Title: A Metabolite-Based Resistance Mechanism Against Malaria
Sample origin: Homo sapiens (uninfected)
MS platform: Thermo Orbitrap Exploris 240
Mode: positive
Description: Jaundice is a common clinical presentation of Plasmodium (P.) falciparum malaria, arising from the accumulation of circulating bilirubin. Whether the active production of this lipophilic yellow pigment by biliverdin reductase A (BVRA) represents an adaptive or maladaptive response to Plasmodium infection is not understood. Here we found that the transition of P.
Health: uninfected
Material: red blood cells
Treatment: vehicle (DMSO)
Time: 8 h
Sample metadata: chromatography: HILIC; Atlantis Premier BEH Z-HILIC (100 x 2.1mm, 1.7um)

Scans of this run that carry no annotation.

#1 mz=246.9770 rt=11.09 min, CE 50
strong (>30%): 58.8949 76.6718 147.0880 215.6309

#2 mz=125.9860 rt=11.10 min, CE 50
strong (>30%): 40.1777 49.4680 68.1500 97.5356 108.0445

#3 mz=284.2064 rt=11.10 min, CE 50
strong (>30%): 58.5851 61.2703 89.0593 95.9807 191.3267

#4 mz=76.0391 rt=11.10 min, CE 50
strong (>30%): 55.1030 57.6616 58.0653 62.2500 65.0479 72.1828

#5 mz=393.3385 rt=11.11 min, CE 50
strong (>30%): 322.2520
medium (5-30%): 62.0136 106.8983 140.8149 151.0448 248.8039 251.1641

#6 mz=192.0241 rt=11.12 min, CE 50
strong (>30%): 96.6406 97.0285 148.3146

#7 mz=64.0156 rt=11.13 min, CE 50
strong (>30%): 40.2011 40.6172 44.3076 44.7904 45.3697 47.2153 47.5453 49.0129 49.6633 50.1739 51.0931 52.6707 52.7167 53.8376 54.0441 56.2428 56.6748 58.9954 59.9249 60.9313

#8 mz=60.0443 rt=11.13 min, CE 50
strong (>30%): 43.0178 60.0443
weak (<5%): 42.0338

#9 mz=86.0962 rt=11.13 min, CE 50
strong (>30%): 86.0965
medium (5-30%): 55.9396

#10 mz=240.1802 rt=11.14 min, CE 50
strong (>30%): 78.0450 96.1486 169.3304

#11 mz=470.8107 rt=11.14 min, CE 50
strong (>30%): 54.9306 215.9431 329.9306 348.0675 409.3083

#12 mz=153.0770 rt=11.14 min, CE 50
strong (>30%): 42.0140 88.0580
medium (5-30%): 125.8706

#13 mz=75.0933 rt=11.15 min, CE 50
strong (>30%): 44.3689 46.0649 46.5966 47.0682 51.6632 52.2300
medium (5-30%): 57.0270

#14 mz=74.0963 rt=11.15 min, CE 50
strong (>30%): 74.0964
medium (5-30%): 46.0651

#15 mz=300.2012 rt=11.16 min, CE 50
strong (>30%): 50.6026 52.3591 52.7251 69.2740 73.8973 129.6642

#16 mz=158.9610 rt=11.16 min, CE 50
strong (>30%): 55.8748 72.0809 74.5956 110.2908 111.6517 131.1181 137.2168 146.4246

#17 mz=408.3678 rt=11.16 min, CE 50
strong (>30%): 90.3134 114.8650 130.0642 197.9511

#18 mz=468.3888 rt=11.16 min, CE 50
strong (>30%): 117.1368 144.0711 196.2181 263.0133

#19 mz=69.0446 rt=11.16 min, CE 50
strong (>30%): 69.0447
medium (5-30%): 45.1609 46.1376 62.4875 63.3415 65.1513

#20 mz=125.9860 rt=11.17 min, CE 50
strong (>30%): 46.4314 50.6407 67.5868 77.4698 108.0446

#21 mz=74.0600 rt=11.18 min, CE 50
strong (>30%): 46.0651
medium (5-30%): 74.0600

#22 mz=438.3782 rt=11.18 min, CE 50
strong (>30%): 72.0325 89.0597 102.8652 189.7957 434.0410

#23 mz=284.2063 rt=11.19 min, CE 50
strong (>30%): 53.4296 60.2709 84.6572 132.6255

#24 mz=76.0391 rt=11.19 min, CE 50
strong (>30%): 40.8743

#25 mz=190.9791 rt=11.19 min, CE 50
strong (>30%): 44.8932 52.2576 66.8865 72.6873 82.1542 86.7323 125.1008

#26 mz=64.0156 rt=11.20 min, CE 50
strong (>30%): 41.5724 54.3031 54.9701 60.7277

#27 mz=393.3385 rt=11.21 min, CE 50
strong (>30%): 251.1667 322.2539
medium (5-30%): 132.0831 303.7183

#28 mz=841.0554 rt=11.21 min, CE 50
strong (>30%): 110.0709 219.2333 586.6081 656.3199

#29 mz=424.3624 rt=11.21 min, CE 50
strong (>30%): 85.0840 148.8534 321.9778 374.6586

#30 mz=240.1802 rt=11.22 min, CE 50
strong (>30%): 85.5340 89.0602 97.1496 100.4061 110.9517 115.6259 154.6027 216.8029

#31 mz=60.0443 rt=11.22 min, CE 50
strong (>30%): 43.0178 60.0443
weak (<5%): 42.0337

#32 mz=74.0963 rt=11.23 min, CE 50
strong (>30%): 74.0964
medium (5-30%): 46.0650

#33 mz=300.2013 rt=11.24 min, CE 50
strong (>30%): 88.5857 113.0950 150.9505 164.8461

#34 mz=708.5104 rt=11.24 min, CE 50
strong (>30%): 153.0854 220.1710 223.1270 238.8454 327.0783 327.7409 383.1393 439.2016 495.2660 551.3312 607.3842

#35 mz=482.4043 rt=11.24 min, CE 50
strong (>30%): 111.6703 134.6772 227.8032 245.7301 269.5057

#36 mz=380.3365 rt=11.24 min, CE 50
strong (>30%): 55.0543 198.4502 241.4645 248.1403

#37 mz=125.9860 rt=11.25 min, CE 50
strong (>30%): 83.0425 94.0961 96.0442 108.0446 123.8691

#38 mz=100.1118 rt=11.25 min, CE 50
strong (>30%): 55.0542 100.1120

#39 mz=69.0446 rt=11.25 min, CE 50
strong (>30%): 69.0448
medium (5-30%): 42.1115 54.8515 60.9264 66.4719

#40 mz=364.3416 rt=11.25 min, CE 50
strong (>30%): 60.5482 66.7274 95.0166 155.7477 209.2916 225.9407

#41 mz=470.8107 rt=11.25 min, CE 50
strong (>30%): 84.2516 90.0842 119.9639 462.2672

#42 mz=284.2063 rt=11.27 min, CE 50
strong (>30%): 65.0630 76.0550 85.3665 97.1424 167.8651 216.5015

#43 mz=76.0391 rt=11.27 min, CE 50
strong (>30%): 41.2329 53.7787 62.0377

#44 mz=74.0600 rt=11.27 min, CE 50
strong (>30%): 46.0650

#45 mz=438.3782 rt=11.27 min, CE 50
strong (>30%): 60.4419 79.4290 98.4474 139.9923 250.4270

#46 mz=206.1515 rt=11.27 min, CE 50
strong (>30%): 79.0960 84.0806 114.9832 137.9080 206.1512

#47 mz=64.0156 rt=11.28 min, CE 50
strong (>30%): 42.9486 48.6732 56.4767

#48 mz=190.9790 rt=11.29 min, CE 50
strong (>30%): 65.9183 185.7804

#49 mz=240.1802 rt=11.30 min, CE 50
strong (>30%): 54.7814 63.7796 72.7684 108.4640 149.0934 198.1230 237.2785

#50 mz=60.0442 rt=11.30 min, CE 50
strong (>30%): 43.0178 60.0443
weak (<5%): 42.0337

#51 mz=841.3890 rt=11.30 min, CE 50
strong (>30%): 95.2015 110.0710 240.9192 241.6172
